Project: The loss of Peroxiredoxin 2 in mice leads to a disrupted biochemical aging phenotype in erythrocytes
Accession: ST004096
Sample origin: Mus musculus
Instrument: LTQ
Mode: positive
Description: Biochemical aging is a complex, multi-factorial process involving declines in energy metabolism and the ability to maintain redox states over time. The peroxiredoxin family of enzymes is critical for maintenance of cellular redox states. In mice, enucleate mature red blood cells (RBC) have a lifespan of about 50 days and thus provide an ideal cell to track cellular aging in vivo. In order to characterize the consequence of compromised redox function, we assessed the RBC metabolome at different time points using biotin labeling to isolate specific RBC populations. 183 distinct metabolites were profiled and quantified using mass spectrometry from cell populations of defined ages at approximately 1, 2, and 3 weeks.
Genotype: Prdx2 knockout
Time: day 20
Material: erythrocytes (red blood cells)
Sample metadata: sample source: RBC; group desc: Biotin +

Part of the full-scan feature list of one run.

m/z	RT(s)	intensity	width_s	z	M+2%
921.2	351	1.1e4	2	-	-
872.3	351	1.0e4	2	-	-
790.5	351	4.6e4	5	1	28
897.6	351	4.0e4	4	1	-
284.3	351	2.9e4	2	-	-
900.0	351	2.3e4	5	-	-
604.7	351	2.3e4	6	-	-
148.2	351	2.0e4	7	-	-
625.7	351	1.8e4	4	-	-
304.1	351	1.7e4	9	-	-
624.2	351	1.7e4	4	-	-
819.1	351	1.7e4	4	1	-
408.7	351	1.5e4	3	-	-
337.9	351	1.4e4	4	-	-
153.2	351	1.4e4	6	-	-
748.3	351	1.1e4	3	1	-
236.1	351	9.5e3	7	-	-
372.2	351	9.1e3	3	-	-
623.5	352	2.5e4	4	-	-
926.8	352	2.3e4	7	-	-
601.5	352	2.3e4	2	1	-
124.1	352	1.9e4	8	-	-
306.4	352	1.5e4	3	-	-
795.8	352	1.4e4	3	-	-
890.0	352	1.1e4	2	-	-
156.1	352	1.1e4	3	-	-
885.2	352	1.0e4	2	-	-
276.1	352	9.6e3	7	-	-
903.2	352	9.6e3	2	1	-
116.1	352	9.5e3	6	-	-
144.1	352	9.1e3	2	-	-
745.4	352	3.5e4	6	-	-
426.2	352	2.9e4	4	-	-
826.6	352	1.9e4	3	-	-
824.3	352	1.9e4	3	-	-
557.6	352	1.5e4	3	-	-
315.1	352	1.1e4	4	-	-
427.9	352	1.0e4	7	-	-
858.0	352	1.0e4	6	-	-
579.5	353	1.9e4	2	-	-
778.7	353	1.6e4	2	-	-
436.4	353	1.2e4	6	-	-
296.2	353	1.2e4	2	-	-
376.2	353	1.2e4	3	-	-
822.1	353	9.6e3	7	-	-
849.6	353	9.2e3	8	-	-
766.4	353	2.1e4	5	-	-
498.3	353	1.1e4	6	-	-
918.2	353	9.9e3	4	-	-
797.4	353	3.8e4	2	-	-
535.5	353	1.5e4	2	-	-
798.0	353	1.4e4	5	-	-
293.2	353	9.8e3	2	-	-
928.1	353	9.5e3	2	1	-
407.3	354	5.1e4	3	-	-
449.9	354	3.9e4	2	1	-
408.1	354	3.0e4	3	-	-
406.3	354	2.9e4	3	-	-
802.8	354	2.6e4	2	-	-
404.3	354	1.2e4	2	-	-
405.3	354	1.1e4	3	-	-
850.2	354	1.1e4	7	-	-
897.1	354	1.5e4	4	-	-
927.6	354	1.4e4	2	-	-
491.3	355	8.8e3	3	-	-
388.3	355	1.5e4	3	-	-
777.8	355	2.3e4	4	-	-
947.1	355	1.3e4	3	-	-
143.1	355	1.2e4	4	-	-
387.7	356	2.2e4	4	-	-
869.5	356	1.2e4	2	-	-
382.2	356	1.1e4	2	-	-
899.1	356	8.8e3	3	-	-
716.2	356	2.2e4	3	-	-
838.2	356	1.0e4	5	-	-
643.2	356	8.9e3	5	-	-
955.5	357	1.8e4	2	-	-
792.8	357	1.1e4	6	-	-
871.4	357	1.0e4	2	-	-
816.6	357	5.2e4	5	-	-
842.5	357	1.4e4	9	-	-
896.5	357	1.1e4	8	-	-
771.5	357	1.9e4	5	1	-
795.5	357	1.8e4	6	-	-
820.1	357	1.7e4	2	-	-
264.2	357	1.1e4	6	-	-
238.2	357	9.3e3	5	-	-
815.6	358	5.7e4	6	-	-
297.2	358	1.5e4	5	-	-
916.6	358	1.4e4	2	-	-
273.3	358	1.3e4	4	-	-
192.0	358	1.2e4	2	-	-
153.2	358	1.2e4	2	-	-
131.2	358	1.0e4	4	-	-
362.2	358	1.0e4	3	-	-
271.1	358	9.7e3	3	-	-
332.2	358	9.4e3	3	-	-
705.4	358	5.8e4	4	1	-
807.7	358	4.9e4	2	-	-
794.2	358	3.5e4	4	-	-
180.0	358	3.5e4	3	-	-
836.6	358	2.7e4	7	-	-
925.6	358	2.1e4	3	-	-
869.7	358	1.6e4	4	-	-
384.4	358	1.5e4	3	-	-
137.1	358	1.2e4	9	-	-
859.2	358	1.1e4	3	-	-
774.6	358	1.1e4	5	-	-
291.2	358	1.0e4	2	-	-
305.2	358	1.0e4	1	-	-
414.4	358	9.3e3	3	-	-
864.5	358	9.2e3	3	-	-
234.1	359	2.7e4	4	-	-
727.5	359	2.1e4	2	-	-
449.9	359	2.0e4	3	-	-
338.4	359	2.0e4	3	-	-
844.8	359	1.4e4	2	-	-
216.0	359	1.2e4	3	-	-
327.2	359	1.2e4	2	-	-
886.3	359	9.2e3	1	-	-
834.6	359	2.7e4	2	-	-
748.5	359	2.5e4	5	1	-
435.5	359	1.3e4	3	-	-
294.2	359	1.3e4	4	-	-
723.4	359	1.1e4	4	-	-
976.0	359	1.0e4	2	-	-
227.1	359	1.0e4	2	-	-
988.1	359	9.9e3	4	-	-
260.2	359	9.7e3	5	-	-
117.2	359	9.6e3	2	-	-
321.2	359	9.2e3	3	-	-
985.0	359	8.8e3	5	-	-
830.1	360	5.4e4	3	-	-
800.2	360	4.3e4	2	-	-
523.9	360	3.1e4	3	1	-
831.5	360	2.4e4	5	-	-
830.6	360	2.0e4	4	-	-
441.2	360	1.9e4	3	-	-
316.3	360	1.8e4	3	-	-
505.3	360	1.2e4	5	-	-
499.4	360	1.2e4	5	-	-
572.5	360	1.2e4	4	-	-
228.1	360	1.0e4	5	-	-
510.3	360	9.6e3	5	-	-
835.5	360	6.0e4	6	-	-
825.7	360	5.0e4	3	-	-
528.4	360	3.8e4	3	-	-
494.5	360	3.5e4	3	-	-
407.3	360	3.4e4	5	-	-
393.3	360	3.2e4	5	-	-
468.0	360	3.0e4	2	-	-
399.3	360	3.0e4	5	-	-
485.3	360	2.0e4	3	-	-
241.3	360	1.6e4	4	-	-
512.2	360	1.4e4	5	-	-
546.1	360	1.3e4	4	-	-
374.2	360	1.1e4	3	-	-
707.4	360	8.9e3	3	-	-
426.2	360	5.4e4	3	-	-
819.1	360	5.3e4	3	-	-
440.1	360	3.5e4	3	-	-
824.4	360	2.8e4	5	-	-
497.2	360	2.6e4	3	-	-
794.5	360	2.3e4	4	-	-
503.3	360	2.1e4	2	-	-
840.1	360	2.0e4	3	-	-
511.2	360	1.6e4	2	-	-
724.3	360	1.6e4	3	-	-
849.1	360	1.5e4	5	-	-
692.2	360	1.3e4	3	-	-
322.5	360	1.3e4	2	-	-
730.5	360	1.2e4	5	-	-
859.7	360	1.2e4	2	-	-
493.7	360	1.1e4	3	-	-
443.5	360	1.1e4	6	-	-
818.3	361	3.3e4	3	-	-
601.2	361	1.7e4	3	-	-
610.1	361	1.6e4	3	-	-
388.4	361	1.4e4	6	-	-
989.0	361	1.4e4	2	-	-
573.4	361	1.1e4	3	-	-
602.9	361	1.0e4	2	-	-
427.2	361	3.4e4	2	-	-
839.1	361	1.7e4	2	-	-
516.8	361	1.1e4	2	-	-
535.9	361	1.0e4	5	-	-
375.6	361	1.0e4	3	-	-
486.2	361	9.5e3	4	-	-
517.5	362	1.6e4	6	-	-
476.3	362	1.2e4	5	-	-
304.5	362	1.2e4	3	-	-
719.5	362	1.1e4	6	-	-
400.2	362	1.1e4	10	-	-
946.2	362	1.3e4	2	-	-
984.9	362	8.8e3	3	-	-
797.5	362	3.3e4	8	-	-
954.6	362	1.6e4	2	-	-
241.0	362	1.1e4	2	-	-
720.2	362	1.1e4	2	-	-
843.7	363	2.8e4	11	-	-
889.5	363	2.2e4	5	-	-
841.7	363	1.8e4	2	-	-
423.0	363	1.2e4	5	-	-
295.0	363	9.8e3	4	-	-
717.4	363	3.9e4	4	-	-
681.8	363	1.6e4	3	-	-
118.2	363	9.6e3	6	-	-
871.7	363	8.8e3	2	-	-
133.1	364	3.7e4	4	-	-
796.5	364	3.0e4	5	-	-
407.6	364	3.0e4	3	-	-
345.3	364	1.0e4	4	-	-
266.2	364	9.6e3	6	-	-
844.3	364	3.9e4	8	-	-
834.6	364	2.2e4	5	-	-
284.7	364	1.4e4	4	-	-
886.8	364	1.4e4	2	-	-
131.2	364	1.3e4	11	-	-
134.2	364	1.2e4	12	-	-
671.9	364	1.2e4	4	-	-
524.7	364	1.2e4	7	-	-
366.3	364	1.1e4	5	-	-
431.4	364	5.8e4	2	-	-
804.7	364	4.8e4	2	-	-
817.8	364	2.8e4	6	-	-
742.4	364	2.7e4	8	-	-
416.7	364	2.7e4	1	-	-
361.4	364	2.4e4	4	-	-
375.3	364	2.2e4	3	-	-
458.4	364	1.9e4	9	-	-
398.2	364	1.8e4	4	-	-
533.4	364	1.8e4	3	-	-
489.3	364	1.7e4	2	-	-
911.4	364	1.7e4	2	-	-
493.3	364	1.6e4	4	-	-
893.7	364	1.5e4	2	-	-
875.3	364	1.3e4	2	-	-
335.1	364	1.3e4	3	-	-
404.3	364	1.3e4	6	-	-
376.2	364	1.3e4	7	-	-
282.2	364	1.2e4	4	-	-
381.4	364	1.2e4	4	-	-
358.2	364	1.2e4	3	-	-
228.0	364	1.2e4	2	-	-
838.5	364	1.1e4	2	-	-
475.3	364	1.0e4	6	-	-
547.3	364	1.0e4	5	-	-
744.4	365	5.9e4	4	1	-
390.4	365	3.1e4	5	-	-
453.6	365	3.1e4	3	-	-
983.8	365	2.2e4	5	-	-
382.1	365	2.0e4	4	-	-
851.4	365	1.8e4	5	-	-
162.1	365	1.7e4	6	-	-
691.4	365	1.5e4	6	-	-
369.4	365	1.3e4	4	-	-
291.2	365	1.2e4	2	-	-
348.2	365	1.2e4	6	-	-
339.3	365	1.0e4	3	-	-
132.2	365	1.0e4	8	-	-
156.2	365	9.0e3	9	-	-
414.4	365	2.1e4	2	-	-
490.4	365	2.0e4	6	-	-
850.7	365	2.0e4	4	-	-
858.4	365	1.6e4	4	-	-
646.8	365	1.3e4	3	-	-
732.3	365	1.3e4	4	-	-
468.5	365	1.1e4	3	-	-
261.2	365	1.0e4	7	-	-
740.3	365	1.0e4	2	-	-
330.0	366	5.3e4	3	-	-
435.3	366	4.1e4	5	-	-
148.3	366	3.2e4	5	-	-
774.4	366	2.5e4	6	-	-
725.3	366	2.3e4	2	-	-
478.0	366	2.2e4	3	-	-
504.2	366	2.1e4	5	-	-
771.5	366	1.8e4	4	-	-
854.4	366	1.6e4	4	-	-
701.2	366	1.5e4	3	-	-
921.6	366	1.5e4	6	-	-
334.1	366	1.4e4	3	-	-
315.2	366	1.4e4	4	-	-
582.4	366	1.3e4	4	-	-
305.6	366	1.3e4	4	-	-
271.2	366	1.3e4	2	-	-
345.8	366	1.3e4	6	-	-
365.3	366	1.2e4	5	-	-
578.5	366	1.2e4	3	1	-
915.3	366	9.3e3	3	-	-
689.8	366	9.0e3	3	-	-
812.5	366	4.9e4	5	-	-
332.8	366	3.5e4	4	-	-
218.9	366	3.0e4	6	-	-
327.9	366	2.8e4	4	-	-
336.0	366	2.8e4	2	-	-
846.5	366	2.7e4	6	-	-
818.5	366	2.6e4	5	-	-
842.5	366	2.6e4	10	-	-
718.7	366	2.4e4	3	-	-
321.6	366	2.3e4	3	-	-
383.3	366	2.3e4	2	-	-
839.2	366	2.2e4	2	-	-
832.4	366	2.1e4	4	-	-
838.1	366	1.9e4	4	-	-
884.6	366	1.6e4	4	-	-
425.1	366	1.5e4	5	-	-
874.7	366	1.4e4	2	-	-
890.4	366	1.3e4	6	-	-
583.3	366	1.3e4	3	-	-
467.3	366	1.3e4	3	-	-
447.1	366	1.2e4	5	-	-
466.3	366	1.1e4	3	-	-
378.3	366	9.6e3	4	-	-
534.4	366	9.0e3	6	-	-
409.1	366	3.9e4	5	-	-
753.4	366	3.1e4	4	1	-
220.7	366	3.1e4	4	-	-
408.4	366	2.3e4	7	-	-
489.6	366	2.1e4	2	-	-
876.9	366	2.0e4	2	-	-
450.1	366	2.0e4	7	-	-
918.4	366	1.8e4	5	1	-
861.2	366	1.6e4	5	-	-
372.3	366	1.3e4	4	-	-
883.8	366	1.2e4	4	-	-
684.1	366	1.2e4	5	-	-
141.2	366	1.2e4	8	-	-
479.8	366	1.1e4	6	-	-
265.2	366	1.1e4	10	-	-
902.5	366	1.1e4	4	-	-
332.0	367	3.7e4	3	-	-
895.4	367	3.7e4	6	-	-
701.6	367	3.5e4	4	-	-
160.3	367	3.2e4	12	-	-
770.4	367	2.9e4	6	-	-
232.2	367	2.4e4	8	-	-
231.3	367	2.1e4	5	-	-
495.3	367	1.9e4	4	-	-
301.3	367	1.8e4	5	-	-
514.2	367	1.7e4	2	-	-
343.1	367	1.6e4	10	-	-
428.2	367	1.5e4	7	-	-
860.4	367	1.5e4	6	-	-
334.6	367	1.5e4	3	-	-
389.4	367	1.3e4	6	-	-
520.4	367	1.3e4	2	-	-
547.6	367	1.2e4	3	-	-
618.3	367	1.2e4	3	-	-
647.1	367	1.1e4	3	-	-
710.4	367	1.1e4	4	-	-
330.7	367	5.9e4	6	-	-
129.1	367	4.0e4	8	-	-
897.5	367	3.8e4	4	1	-
831.3	367	3.2e4	3	-	-
496.2	367	2.7e4	2	-	-
662.9	367	2.7e4	4	-	-
404.9	367	2.6e4	2	-	-
703.8	367	2.4e4	3	-	-
214.2	367	2.0e4	6	-	-
852.9	367	2.0e4	3	-	-
398.5	367	1.9e4	5	-	-
319.0	367	1.8e4	5	-	-
314.2	367	1.6e4	5	-	-
871.6	367	1.5e4	4	-	-
666.2	367	1.4e4	8	-	-
300.0	367	1.3e4	2	-	-
464.2	367	1.1e4	4	-	-
794.4	367	1.1e4	2	-	-
591.5	367	8.9e3	4	-	-
752.3	368	5.6e4	4	-	-
776.3	368	4.4e4	5	1	-
747.4	368	4.3e4	5	-	-
608.3	368	3.8e4	2	1	-
768.5	368	3.4e4	4	-	-
792.5	368	3.2e4	5	-	-
733.5	368	1.8e4	5	-	-
438.3	368	1.7e4	7	-	-
857.2	368	1.7e4	5	-	-
675.4	368	1.4e4	2	-	-
923.6	368	1.2e4	3	-	-
790.5	368	4.8e4	6	-	-
830.5	368	3.5e4	4	-	-
637.3	368	2.9e4	3	-	-
659.4	368	2.2e4	2	-	-
867.4	368	2.1e4	4	-	-
775.4	368	2.0e4	4	-	-
470.3	368	1.9e4	7	-	-
415.4	368	1.8e4	9	-	-
916.3	368	1.7e4	4	-	-
310.1	368	1.6e4	9	-	-
873.9	368	1.6e4	4	-	-
851.7	368	1.6e4	5	-	-
446.3	368	1.4e4	4	-	-
506.8	368	1.2e4	2	-	-
137.2	368	1.1e4	7	-	-
105.1	368	1.1e4	10	-	-
552.6	368	1.1e4	5	-	-
688.6	368	1.1e4	4	-	-
637.6	368	3.1e4	4	-	-
